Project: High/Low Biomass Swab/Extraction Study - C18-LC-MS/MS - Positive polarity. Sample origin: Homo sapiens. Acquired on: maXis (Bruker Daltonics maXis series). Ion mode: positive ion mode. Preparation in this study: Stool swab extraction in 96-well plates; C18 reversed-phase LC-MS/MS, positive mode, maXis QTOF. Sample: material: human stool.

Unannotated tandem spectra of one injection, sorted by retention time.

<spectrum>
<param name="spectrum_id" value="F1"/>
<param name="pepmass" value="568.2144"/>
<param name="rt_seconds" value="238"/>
<mz>133.093 172.095 228.098 254.097 273.015 296.109 330.853 336.121 337.105 338.111 420.500 441.186 442.285 466.929 505.281 530.055 547.285 565.097</mz>
<intensity>0.43 0.66 0.34 0.57 0.35 0.35 0.32 0.31 1.00 0.32 0.31 0.36 0.43 0.33 0.33 0.31 0.30 0.34</intensity>
</spectrum>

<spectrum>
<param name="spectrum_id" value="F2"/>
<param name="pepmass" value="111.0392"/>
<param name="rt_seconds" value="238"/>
<mz>79.016 87.006 87.118 88.023 89.015 96.005 97.027 97.046 97.995 99.012 99.919</mz>
<intensity>0.46 0.44 0.07 0.97 0.56 0.77 1.00 0.73 0.36 0.79 0.44</intensity>
</spectrum>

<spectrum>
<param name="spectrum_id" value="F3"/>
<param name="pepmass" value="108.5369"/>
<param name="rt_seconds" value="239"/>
<mz>87.003 97.512 98.010 98.512 100.193 103.516 104.538 106.630</mz>
<intensity>0.24 0.22 0.25 1.00 0.13 0.20 0.20 0.07</intensity>
</spectrum>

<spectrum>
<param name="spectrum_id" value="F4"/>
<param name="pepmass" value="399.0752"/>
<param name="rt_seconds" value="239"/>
<mz>105.035 173.030 179.002 182.990 224.018 229.085 257.156 277.717 289.874 296.964 316.061 333.248 338.107 338.916 339.139 361.017 362.193 395.757</mz>
<intensity>0.57 1.00 0.77 0.70 0.65 0.74 0.57 0.76 0.59 0.66 0.59 0.57 0.66 0.57 0.73 0.77 0.77 0.63</intensity>
</spectrum>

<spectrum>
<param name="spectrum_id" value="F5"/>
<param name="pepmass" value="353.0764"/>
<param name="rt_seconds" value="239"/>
<mz>151.091 163.034 188.919 215.028 217.053 266.024 266.183 295.093 305.856 313.205 319.034 325.932 331.215 332.214 336.854 351.216 351.247 351.288</mz>
<intensity>0.57 0.39 0.41 0.43 0.55 0.45 0.39 0.45 0.49 0.48 0.50 0.40 0.41 0.41 0.51 1.00 0.47 0.45</intensity>
</spectrum>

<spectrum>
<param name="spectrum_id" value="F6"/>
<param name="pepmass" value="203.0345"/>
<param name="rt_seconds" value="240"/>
<mz>97.991 101.058 130.090 136.120 141.004 142.059 143.997 151.079 158.019 160.959 164.016 170.036 173.085 177.985 180.019 181.972 185.015 193.099</mz>
<intensity>0.31 0.40 0.36 0.32 0.31 0.36 1.00 0.38 0.31 0.35 0.33 0.49 0.34 0.37 0.37 0.39 0.36 0.47</intensity>
</spectrum>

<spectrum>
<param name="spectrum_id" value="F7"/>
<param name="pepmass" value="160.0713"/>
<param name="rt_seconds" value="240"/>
<mz>97.099 97.967 97.991 105.072 109.052 113.960 117.005 117.035 127.075 129.037 134.995 141.094 145.943</mz>
<intensity>0.38 1.00 0.51 0.50 0.22 0.43 0.42 0.36 0.42 0.43 0.29 0.64 0.29</intensity>
</spectrum>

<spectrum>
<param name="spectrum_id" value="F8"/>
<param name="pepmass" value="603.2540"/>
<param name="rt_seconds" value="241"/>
<mz>116.073 208.116 243.092 337.109 349.996 364.990 365.131 367.151 390.121 400.243 408.064 449.152 449.202 457.087 495.997 515.152 531.150 570.536</mz>
<intensity>0.43 0.32 0.32 0.51 0.37 0.36 1.00 0.41 0.37 0.38 0.36 0.42 0.38 0.47 0.35 0.35 0.32 0.34</intensity>
</spectrum>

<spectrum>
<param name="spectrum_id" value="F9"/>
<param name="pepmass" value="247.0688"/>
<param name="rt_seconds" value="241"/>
<mz>88.052 98.007 107.047 141.063 143.015 145.070 172.099 172.124 173.101 175.026 186.115 194.028 195.018 200.965 201.070 204.931 221.232 225.052</mz>
<intensity>0.52 0.67 0.58 0.50 0.64 0.57 1.00 0.44 0.54 0.52 0.60 0.45 0.66 0.60 0.70 0.47 0.42 0.61</intensity>
</spectrum>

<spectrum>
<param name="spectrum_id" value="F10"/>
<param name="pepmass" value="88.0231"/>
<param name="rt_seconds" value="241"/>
<mz>88.024</mz>
<intensity>1.00</intensity>
</spectrum>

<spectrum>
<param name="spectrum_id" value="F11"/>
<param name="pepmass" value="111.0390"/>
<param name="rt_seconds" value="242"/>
<mz>79.890 87.003 88.026 96.011 97.031 97.044 99.015 100.038 106.038 106.095 109.021</mz>
<intensity>0.16 0.27 0.17 0.25 1.00 0.14 0.56 0.32 0.30 0.07 0.33</intensity>
</spectrum>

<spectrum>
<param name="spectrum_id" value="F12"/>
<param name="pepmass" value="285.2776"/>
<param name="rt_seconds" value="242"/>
<mz>105.031 108.052 120.085 125.102 135.117 150.042 177.163 181.045 187.022 195.974 207.002 220.016 246.926 264.072 265.117 267.168 274.888 285.279</mz>
<intensity>1.00 0.39 0.52 0.39 0.47 0.47 0.48 0.42 0.44 0.46 0.40 0.38 0.48 0.45 0.54 0.49 0.42 0.43</intensity>
</spectrum>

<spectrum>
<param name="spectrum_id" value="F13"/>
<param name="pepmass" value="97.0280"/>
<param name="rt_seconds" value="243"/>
<mz>79.020</mz>
<intensity>1.00</intensity>
</spectrum>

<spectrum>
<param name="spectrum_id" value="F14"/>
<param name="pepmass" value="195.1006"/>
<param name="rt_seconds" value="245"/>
<mz>101.951 124.971 126.078 135.002 136.071 136.932 153.974 158.017 162.000 166.985 170.981 176.949 177.956 195.102</mz>
<intensity>0.52 0.41 0.51 0.61 0.84 0.57 0.60 0.38 0.34 0.44 0.45 0.44 0.41 1.00</intensity>
</spectrum>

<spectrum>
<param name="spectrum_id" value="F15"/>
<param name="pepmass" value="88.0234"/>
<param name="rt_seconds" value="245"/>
<mz>77.998 85.522 88.023</mz>
<intensity>0.94 0.97 1.00</intensity>
</spectrum>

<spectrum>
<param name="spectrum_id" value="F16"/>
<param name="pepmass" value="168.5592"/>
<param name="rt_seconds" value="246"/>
<mz>84.960 85.965 105.033 109.100 110.011 116.984 125.991 127.111 128.037 131.001 138.061 139.985 144.960 145.065 153.043 158.032 164.029 166.098</mz>
<intensity>0.38 0.61 1.00 0.54 0.58 0.41 0.67 0.39 0.75 0.44 0.70 0.52 0.45 0.51 0.38 0.69 0.53 0.38</intensity>
</spectrum>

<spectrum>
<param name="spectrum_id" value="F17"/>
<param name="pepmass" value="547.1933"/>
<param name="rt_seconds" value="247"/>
<mz>105.045 233.081 249.071 317.020 334.727 337.105 337.157 337.236 338.105 385.185 460.294 505.277 510.951 518.972 521.058 527.212 533.999 538.516</mz>
<intensity>0.14 0.14 0.12 0.11 0.13 1.00 0.31 0.10 0.22 0.19 0.11 0.11 0.11 0.13 0.13 0.13 0.14 0.11</intensity>
</spectrum>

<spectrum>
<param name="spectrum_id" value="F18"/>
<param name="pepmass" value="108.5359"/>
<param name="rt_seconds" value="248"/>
<mz>77.001 79.020 96.007 97.993 99.979 106.030</mz>
<intensity>0.61 0.95 0.67 0.64 0.41 1.00</intensity>
</spectrum>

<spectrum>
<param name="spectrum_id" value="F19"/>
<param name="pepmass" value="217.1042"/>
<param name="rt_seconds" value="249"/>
<mz>102.025 105.032 106.042 117.057 144.099 154.048 156.974 160.987 173.132 178.998 180.014 195.052 196.091 198.182 199.997 200.098 204.055 217.104</mz>
<intensity>0.23 0.31 0.23 0.23 0.23 0.32 0.28 0.30 0.23 0.28 0.30 0.58 0.23 0.22 0.23 0.23 0.50 1.00</intensity>
</spectrum>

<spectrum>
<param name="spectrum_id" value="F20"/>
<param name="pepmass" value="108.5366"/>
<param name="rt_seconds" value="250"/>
<mz>87.005 88.020 97.027 105.106</mz>
<intensity>1.00 0.56 0.80 0.17</intensity>
</spectrum>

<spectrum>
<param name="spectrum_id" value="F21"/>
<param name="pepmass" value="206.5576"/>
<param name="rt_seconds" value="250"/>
<mz>105.032 106.050 124.090 132.972 148.982 150.067 159.061 160.030 160.993 161.828 179.008 191.046 194.993 195.047 195.232 203.870</mz>
<intensity>1.00 0.48 0.18 0.23 0.35 0.35 0.27 0.37 0.40 0.44 0.27 0.47 0.29 0.33 0.09 0.19</intensity>
</spectrum>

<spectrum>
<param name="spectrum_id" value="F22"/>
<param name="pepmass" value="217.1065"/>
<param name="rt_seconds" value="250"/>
<mz>105.037 109.096 116.071 122.019 126.002 133.886 134.884 141.101 148.129 149.028 158.089 165.962 173.004 175.935 184.113 195.052 199.039 204.046</mz>
<intensity>0.36 0.27 0.47 0.35 0.35 0.36 0.32 0.34 0.48 0.36 0.37 0.36 0.30 0.47 0.34 1.00 0.35 0.40</intensity>
</spectrum>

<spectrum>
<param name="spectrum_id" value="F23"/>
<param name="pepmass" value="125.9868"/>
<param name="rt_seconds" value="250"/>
<mz>84.958 106.025 109.044 111.993 115.941 123.025 124.049 125.986</mz>
<intensity>1.00 0.89 0.51 0.65 0.11 0.95 0.83 0.60</intensity>
</spectrum>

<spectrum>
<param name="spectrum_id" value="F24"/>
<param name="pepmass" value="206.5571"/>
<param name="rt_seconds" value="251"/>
<mz>105.035 128.983 129.019 130.998 141.973 143.992 153.090 157.021 159.055 160.093 160.990 165.115 173.101 179.005 183.127 195.046 198.036 202.884</mz>
<intensity>1.00 0.31 0.39 0.43 0.44 0.31 0.39 0.34 0.48 0.56 0.40 0.63 0.42 0.50 0.38 0.36 0.35 0.29</intensity>
</spectrum>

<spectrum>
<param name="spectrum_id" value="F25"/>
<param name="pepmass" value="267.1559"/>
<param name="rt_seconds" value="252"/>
<mz>85.064 105.031 147.120 191.948 194.075 198.952 199.126 208.949 209.113 237.100 237.949 245.086 247.129 248.024 251.172 252.929 261.031 267.158</mz>
<intensity>0.23 0.33 0.22 0.21 0.20 0.25 0.21 0.20 0.20 0.26 0.20 0.20 0.18 0.22 0.26 0.19 0.26 1.00</intensity>
</spectrum>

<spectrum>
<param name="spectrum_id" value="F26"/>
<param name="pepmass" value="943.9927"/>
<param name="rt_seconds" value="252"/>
<mz>335.185 337.102 365.135 399.062 400.796 425.201 428.812 577.380 602.075 635.129 666.020 681.445 773.438 798.307 818.817 854.626 855.690 943.985</mz>
<intensity>0.24 0.21 0.22 0.23 0.26 0.30 0.40 0.23 0.24 0.23 0.21 0.27 0.26 0.20 0.21 0.20 0.21 1.00</intensity>
</spectrum>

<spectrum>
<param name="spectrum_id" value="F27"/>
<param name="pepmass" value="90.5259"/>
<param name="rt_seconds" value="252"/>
<mz>79.019 87.551 88.021 88.526 89.000 90.524</mz>
<intensity>1.00 0.09 0.38 0.36 0.33 0.59</intensity>
</spectrum>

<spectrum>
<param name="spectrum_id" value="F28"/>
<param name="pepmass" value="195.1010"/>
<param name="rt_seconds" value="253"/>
<mz>81.035 82.024 106.036 108.959 116.964 117.085 129.008 135.147 135.999 136.074 137.961 152.972 153.077 153.947 155.000 169.992 177.037</mz>
<intensity>0.25 0.38 0.39 0.37 0.33 0.38 0.38 0.22 0.22 1.00 0.48 0.38 0.36 0.40 0.35 0.46 0.45</intensity>
</spectrum>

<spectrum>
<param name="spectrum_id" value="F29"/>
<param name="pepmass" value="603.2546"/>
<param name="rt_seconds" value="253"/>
<mz>231.102 231.147 261.113 284.188 291.162 308.096 313.080 327.049 337.118 365.138 366.141 389.022 413.407 417.074 418.130 440.180 576.206 594.964</mz>
<intensity>0.45 0.41 1.00 0.39 0.44 0.34 0.48 0.33 0.34 0.92 0.67 0.34 0.34 0.46 0.40 0.46 0.39 0.37</intensity>
</spectrum>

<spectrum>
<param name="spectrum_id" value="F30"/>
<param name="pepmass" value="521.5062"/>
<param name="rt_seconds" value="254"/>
<mz>85.099 165.095 167.091 204.996 230.081 261.108 321.927 337.102 365.135 374.048 381.075 418.199 431.410 466.117 498.509 498.984 507.505 518.325</mz>
<intensity>0.51 0.49 0.46 0.46 0.60 0.51 0.57 0.93 1.00 0.75 0.62 0.59 0.49 0.48 0.66 0.56 0.69 0.57</intensity>
</spectrum>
